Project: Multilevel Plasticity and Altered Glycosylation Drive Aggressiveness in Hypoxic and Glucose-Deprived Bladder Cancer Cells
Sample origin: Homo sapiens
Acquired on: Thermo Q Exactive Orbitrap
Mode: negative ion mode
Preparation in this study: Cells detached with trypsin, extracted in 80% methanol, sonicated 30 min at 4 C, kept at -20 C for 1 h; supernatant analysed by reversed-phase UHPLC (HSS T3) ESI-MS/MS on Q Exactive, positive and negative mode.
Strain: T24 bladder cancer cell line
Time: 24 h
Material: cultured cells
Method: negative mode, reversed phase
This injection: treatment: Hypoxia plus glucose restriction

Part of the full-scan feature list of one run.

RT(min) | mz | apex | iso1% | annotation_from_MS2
11.86 | 158.9749 | 2.2e6 | - |
11.88 | 134.8939 | 1.0e7 | - |
11.90 | 265.1487 | 4.5e6 | 13 |
11.90 | 606.3816 | 1.0e6 | 33 |
11.93 | 293.1802 | 5.2e6 | 15 |
11.93 | 353.2015 | 1.0e6 | 19 |
11.95 | 325.1853 | 6.5e6 | 20 |
11.99 | 144.9912 | 4.2e6 | - |
12.01 | 182.9884 | 5.5e6 | 3 |
12.10 | 146.0101 | 1.2e7 | - |
12.25 | 228.9944 | 1.1e6 | - |
12.30 | 339.2009 | 5.1e6 | 20 |
12.34 | 337.2066 | 1.3e6 | 17 |
12.36 | 283.2651 | 1.7e7 | 20 |
12.36 | 134.8939 | 9.3e6 | - |
12.36 | 79.9562 | 4.9e6 | - |
12.36 | 172.0392 | 7.7e5 | - |
12.45 | 135.9444 | 2.7e6 | - |
12.50 | 309.2809 | 7.0e5 | 19 |
12.52 | 79.9562 | 7.0e6 | - |
12.52 | 509.2900 | 1.4e6 | 26 |
12.63 | 143.9009 | 1.7e7 | - |
12.69 | 135.9444 | 6.4e6 | - |
12.69 | 176.8811 | 7.1e5 | - |
12.71 | 485.2842 | 1.1e6 | 29 |
12.76 | 134.8940 | 6.0e6 | - |
12.76 | 169.9042 | 9.2e5 | - |
12.78 | 146.0101 | 9.5e6 | - |
12.82 | 143.9009 | 2.6e7 | - |
12.82 | 224.8664 | 1.2e7 | - |
12.82 | 79.9562 | 1.2e7 | - |
12.82 | 175.8733 | 9.6e6 | - |
12.82 | 135.9444 | 8.6e6 | 3 |
12.82 | 144.9912 | 6.2e6 | - |
12.82 | 145.8967 | 3.6e6 | - |
12.82 | 256.8389 | 2.5e6 | - |
12.82 | 95.9157 | 2.1e6 | - |
12.82 | 177.8691 | 1.7e6 | - |
12.82 | 112.9364 | 9.0e5 | - |
12.91 | 144.9911 | 6.1e6 | - |
12.91 | 134.8939 | 6.0e6 | - |
12.91 | 141.9231 | 4.7e6 | - |
12.93 | 226.8622 | 2.2e6 | - |
12.95 | 79.9562 | 1.0e7 | - |
12.95 | 139.0063 | 2.1e6 | - |
12.95 | 144.9087 | 2.0e6 | - |
12.97 | 134.8939 | 6.2e6 | - |
13.00 | 141.9231 | 4.7e6 | - |
13.02 | 79.9562 | 1.0e7 | - |
13.02 | 144.9911 | 7.1e6 | - |
13.02 | 125.9280 | 3.3e6 | - |
13.02 | 111.9285 | 2.2e6 | - |
13.02 | 158.9113 | 1.9e6 | - |
13.02 | 192.8939 | 1.8e6 | - |
13.02 | 123.0304 | 1.0e6 | 5 |
13.02 | 885.5528 | 7.1e5 | - |
13.22 | 134.8939 | 6.3e6 | - |
13.22 | 141.9231 | 4.5e6 | - |
13.22 | 597.4869 | 7.8e5 | 40 |
13.26 | 158.9112 | 1.9e6 | 3 |
13.28 | 143.9009 | 4.4e6 | - |
13.37 | 134.8939 | 6.0e6 | - |
13.39 | 141.9231 | 4.4e6 | - |
13.41 | 146.0101 | 9.1e6 | - |
13.41 | 144.9912 | 7.4e6 | 3 |
13.41 | 135.9444 | 4.0e6 | - |
13.41 | 160.9109 | 1.9e6 | - |
13.44 | 134.8939 | 5.8e6 | - |
13.55 | 146.0101 | 8.9e6 | - |
13.55 | 141.9231 | 4.2e6 | - |
13.55 | 135.9444 | 4.0e6 | - |
13.59 | 134.8939 | 6.0e6 | - |
13.64 | 118.0039 | 1.6e6 | - |
13.64 | 146.9077 | 9.1e5 | - |
13.70 | 135.9444 | 3.8e6 | - |
13.77 | 144.9911 | 6.6e6 | - |
13.77 | 146.9077 | 9.4e5 | - |
13.81 | 134.8939 | 5.8e6 | - |
13.84 | 135.9444 | 5.0e6 | - |
13.84 | 141.9231 | 4.1e6 | - |
13.86 | 143.9009 | 2.8e6 | - |
13.86 | 124.9906 | 7.7e5 | - |
13.88 | 146.0101 | 9.1e6 | - |
13.88 | 125.9280 | 3.0e6 | - |
13.88 | 158.9113 | 2.2e6 | - |
13.88 | 160.9109 | 2.1e6 | - |
13.88 | 139.0063 | 1.8e6 | - |
13.93 | 158.9749 | 2.1e6 | - |
13.95 | 135.9444 | 5.4e6 | - |
13.95 | 143.9009 | 3.0e6 | - |
13.95 | 165.0404 | 8.6e5 | - |
13.99 | 158.9749 | 2.0e6 | - |
13.99 | 118.0039 | 1.7e6 | - |
14.01 | 141.9231 | 4.2e6 | - |
14.04 | 134.8939 | 5.9e6 | - |
14.17 | 141.9231 | 4.2e6 | - |
14.19 | 158.9749 | 1.9e6 | - |
14.21 | 146.0101 | 8.8e6 | - |
14.21 | 143.9009 | 2.6e6 | - |
14.24 | 141.9231 | 4.1e6 | - |
14.28 | 143.9008 | 2.5e6 | - |
14.28 | 158.9749 | 2.1e6 | - |
14.30 | 135.9444 | 4.4e6 | - |
14.33 | 137.9398 | 1.7e6 | - |
14.37 | 116.9277 | 9.3e6 | - |
14.37 | 146.0101 | 9.0e6 | - |
14.37 | 158.9749 | 2.3e6 | - |
14.37 | 160.9109 | 2.3e6 | - |
14.37 | 139.0063 | 1.7e6 | - |
14.37 | 118.0039 | 1.6e6 | - |
14.37 | 883.5379 | 1.4e6 | 50 | PI 38:5, C47H81O13P [M-H]-
14.37 | 117.9278 | 1.1e6 | - |
14.37 | 83.0240 | 7.3e5 | - |
14.53 | 135.9444 | 3.8e6 | - |
14.57 | 146.9077 | 1.1e6 | - |
14.66 | 144.9912 | 4.7e6 | - |
14.66 | 158.9749 | 2.3e6 | - |
14.73 | 146.0101 | 8.6e6 | - |
14.73 | 135.9444 | 3.9e6 | - |
14.73 | 158.9113 | 2.5e6 | - |
14.73 | 160.9109 | 2.3e6 | - |
14.73 | 139.0063 | 1.7e6 | - |
14.77 | 146.9653 | 5.0e6 | - |
14.82 | 146.0101 | 8.0e6 | - |
14.82 | 144.9912 | 4.6e6 | - |
14.82 | 160.9109 | 2.1e6 | - |
14.88 | 141.9231 | 3.8e6 | - |
14.91 | 146.0102 | 8.2e6 | - |
14.97 | 144.9912 | 4.3e6 | - |
14.97 | 146.9077 | 1.1e6 | - |
15.02 | 146.9653 | 4.8e6 | - |
15.02 | 135.9444 | 3.1e6 | - |
15.02 | 776.5480 | 9.1e5 | 45 |
15.04 | 701.5154 | 7.6e5 | 47 |
15.04 | 727.5314 | 6.6e5 | 46 |
15.06 | 804.5793 | 7.3e5 | 51 |
15.24 | 158.9750 | 2.4e6 | - |
15.26 | 134.8939 | 7.6e6 | - |
15.29 | 116.9277 | 8.5e6 | - |
15.29 | 143.9009 | 2.1e6 | - |
15.29 | 833.5222 | 8.2e5 | 50 | PI 34:2, C43H79O13P [M-H]-
15.31 | 141.9231 | 3.9e6 | 1 |
15.33 | 115.9199 | 4.7e6 | 1 |
15.33 | 158.9750 | 2.9e6 | - |
15.35 | 125.9281 | 2.8e6 | - |
15.38 | 146.9653 | 1.1e7 | - |
15.38 | 134.8939 | 1.0e7 | - |
15.44 | 154.0365 | 9.4e5 | - |
15.46 | 146.0102 | 7.6e6 | - |
15.51 | 112.9847 | 9.0e7 | 2 |
15.51 | 248.9611 | 2.8e7 | - |
15.51 | 146.9078 | 2.5e7 | - |
15.51 | 148.9060 | 1.1e7 | - |
15.51 | 114.9354 | 5.8e6 | - |
15.51 | 129.9750 | 3.3e6 | - |
15.51 | 116.9336 | 3.0e6 | - |
15.51 | 136.0257 | 6.8e5 | - |
15.53 | 174.9558 | 1.3e8 | 3 |
15.53 | 158.9780 | 2.7e7 | 2 |
15.53 | 288.9374 | 1.2e7 | 13 |
15.53 | 372.9027 | 9.5e6 | - |
15.53 | 440.8902 | 9.0e6 | 9 |
15.53 | 123.9013 | 8.2e6 | - |
15.53 | 146.9605 | 8.1e6 | - |
15.53 | 508.8776 | 5.0e6 | - |
15.53 | 155.8736 | 4.5e6 | - |
15.53 | 125.8992 | 4.2e6 | 12 |
15.53 | 356.9251 | 3.8e6 | 18 |
15.53 | 178.8801 | 3.4e6 | - |
15.53 | 570.8484 | 3.2e6 | - |
15.53 | 502.8607 | 3.2e6 | - |
15.53 | 159.9787 | 3.1e6 | 16 |
15.53 | 109.0511 | 3.0e6 | - |
15.53 | 178.9488 | 2.8e6 | - |
15.53 | 424.9129 | 2.8e6 | - |
15.53 | 157.8716 | 2.6e6 | - |
15.53 | 272.9598 | 2.4e6 | - |
15.53 | 130.9829 | 1.9e6 | - |
15.53 | 486.8835 | 1.8e6 | - |
15.53 | 638.8363 | 1.8e6 | - |
15.53 | 143.1071 | 1.6e6 | - |
15.53 | 492.9005 | 1.5e6 | - |
15.53 | 554.8710 | 1.4e6 | - |
15.53 | 316.8884 | 1.4e6 | - |
15.53 | 89.9400 | 1.4e6 | - |
15.53 | 180.8786 | 1.3e6 | - |
15.53 | 182.0681 | 1.2e6 | - |
15.53 | 136.0622 | 1.1e6 | - |
15.53 | 523.8533 | 1.1e6 | - |
15.53 | 622.8587 | 1.1e6 | - |
15.53 | 171.1388 | 8.6e5 | - |
15.53 | 706.8239 | 8.5e5 | - |
15.53 | 342.7653 | 8.1e5 | - |
15.53 | 310.7932 | 8.1e5 | - |
15.53 | 118.9654 | 7.4e5 | - |
15.53 | 592.8387 | 7.1e5 | - |
15.55 | 304.9151 | 2.2e7 | 6 |
15.55 | 189.9314 | 1.6e7 | - |
15.55 | 145.9411 | 1.0e7 | - |
15.55 | 319.8904 | 9.9e6 | - |
15.55 | 96.9591 | 5.7e6 | - |
15.55 | 257.9197 | 4.9e6 | 3 |
15.55 | 303.9129 | 4.2e6 | - |
15.55 | 387.8783 | 3.5e6 | - |
15.55 | 335.8629 | 3.0e6 | - |
15.55 | 334.8660 | 2.6e6 | - |
15.55 | 456.8629 | 2.3e6 | - |
15.55 | 276.9146 | 2.3e6 | - |
15.55 | 455.8659 | 2.0e6 | - |
15.55 | 121.9123 | 1.9e6 | - |
15.55 | 226.9183 | 1.6e6 | - |
15.55 | 101.9509 | 1.6e6 | - |
15.55 | 155.0264 | 1.4e6 | 11 |
15.55 | 586.8214 | 1.4e6 | 15 |
15.55 | 518.8334 | 1.3e6 | - |
15.55 | 450.8457 | 1.3e6 | - |
15.55 | 306.8702 | 1.3e6 | - |
15.55 | 180.9122 | 1.2e6 | - |
15.55 | 524.8505 | 1.2e6 | - |
15.55 | 102.9224 | 1.0e6 | - |
15.55 | 471.8382 | 9.9e5 | - |
15.55 | 308.9078 | 9.1e5 | - |
15.55 | 533.8092 | 9.0e5 | - |
15.55 | 465.8212 | 7.7e5 | - |
15.57 | 190.9283 | 2.6e7 | 3 |
15.57 | 146.9380 | 1.9e7 | 2 |
15.57 | 320.8873 | 1.0e7 | 5 |
15.57 | 307.8679 | 4.6e6 | - |
15.57 | 258.9167 | 4.1e6 | - |
15.57 | 388.8751 | 3.7e6 | 9 |
15.57 | 102.9478 | 3.5e6 | - |
15.57 | 326.9043 | 3.0e6 | 8 |
15.57 | 98.9058 | 2.3e6 | - |
15.57 | 188.9330 | 1.5e6 | - |
15.57 | 144.9427 | 1.2e6 | - |
15.57 | 233.9618 | 1.1e6 | - |
15.57 | 100.9041 | 1.1e6 | - |
15.57 | 336.8595 | 9.5e5 | - |
15.57 | 235.9595 | 7.8e5 | - |
15.57 | 198.9227 | 7.8e5 | - |
15.57 | 360.8802 | 6.9e5 | - |
15.59 | 154.9737 | 1.2e7 | - |
15.59 | 126.9785 | 1.4e6 | - |
15.59 | 472.8351 | 9.0e5 | - |
15.59 | 150.9624 | 7.9e5 | - |
15.59 | 534.8059 | 7.5e5 | - |
15.61 | 180.9731 | 3.4e7 | 3 |
15.61 | 308.8648 | 4.5e6 | - |
15.61 | 108.9878 | 1.6e6 | - |
15.61 | 148.9667 | 1.4e6 | - |
15.61 | 136.9829 | 7.7e5 | - |
15.61 | 262.8592 | 6.6e5 | - |
15.63 | 230.9564 | 3.1e6 | - |
15.63 | 124.9828 | 9.8e5 | - |
15.67 | 178.9775 | 1.8e8 | 3 |
15.67 | 150.9823 | 5.8e7 | 2 |
15.67 | 206.9728 | 2.1e7 | 5 |
15.67 | 134.8647 | 9.0e6 | - |
15.67 | 132.8671 | 8.4e6 | - |
15.67 | 134.9873 | 4.6e6 | 3 |
15.67 | 210.9622 | 3.8e6 | - |
15.67 | 256.9559 | 3.7e6 | - |
15.67 | 106.9921 | 2.7e6 | - |
15.67 | 136.8624 | 2.6e6 | - |
15.67 | 238.9575 | 1.7e6 | - |
15.67 | 306.9456 | 1.7e6 | - |
15.67 | 122.9872 | 1.6e6 | - |
15.67 | 210.9498 | 1.2e6 | - |
15.67 | 182.9668 | 9.7e5 | - |
15.67 | 334.9406 | 8.2e5 | - |
15.69 | 228.9606 | 1.3e7 | 2 |
15.69 | 318.8961 | 1.3e6 | - |
15.69 | 280.9414 | 7.5e5 | - |
15.69 | 356.8936 | 7.0e5 | - |
15.71 | 217.9889 | 9.9e6 | 6 |
15.71 | 189.9937 | 4.9e6 | 5 |
15.71 | 252.9466 | 1.8e6 | - |
15.71 | 182.9544 | 1.5e6 | - |
15.71 | 200.9654 | 8.7e5 | - |
15.71 | 380.8669 | 7.3e5 | - |
15.71 | 245.9842 | 7.2e5 | - |
15.74 | 250.9083 | 3.8e6 | - |
15.74 | 178.9857 | 9.5e5 | - |
15.74 | 298.8360 | 7.2e5 | 16 |
15.74 | 159.8864 | 7.0e5 | - |
15.76 | 146.9653 | 1.3e6 | - |
15.76 | 168.9486 | 9.1e5 | - |
15.78 | 178.9125 | 9.1e5 | - |
15.78 | 278.9035 | 8.6e5 | - |
15.82 | 195.9679 | 3.7e6 | 3 |
15.84 | 167.9727 | 1.3e6 | - |
15.91 | 267.9113 | 2.1e6 | - |
15.91 | 239.9159 | 8.4e5 | - |
15.97 | 156.9388 | 1.0e6 | - |
15.99 | 96.9591 | 9.8e6 | - |
15.99 | 295.9063 | 9.0e5 | - |
16.04 | 278.8542 | 1.8e6 | - |
16.04 | 184.9341 | 9.0e5 | - |
16.06 | 313.8137 | 7.6e5 | - |
16.10 | 96.9591 | 1.1e7 | - |
16.10 | 213.8878 | 2.4e6 | - |
16.17 | 241.8833 | 9.9e5 | - |
16.96 | 174.9559 | 8.2e6 | - |
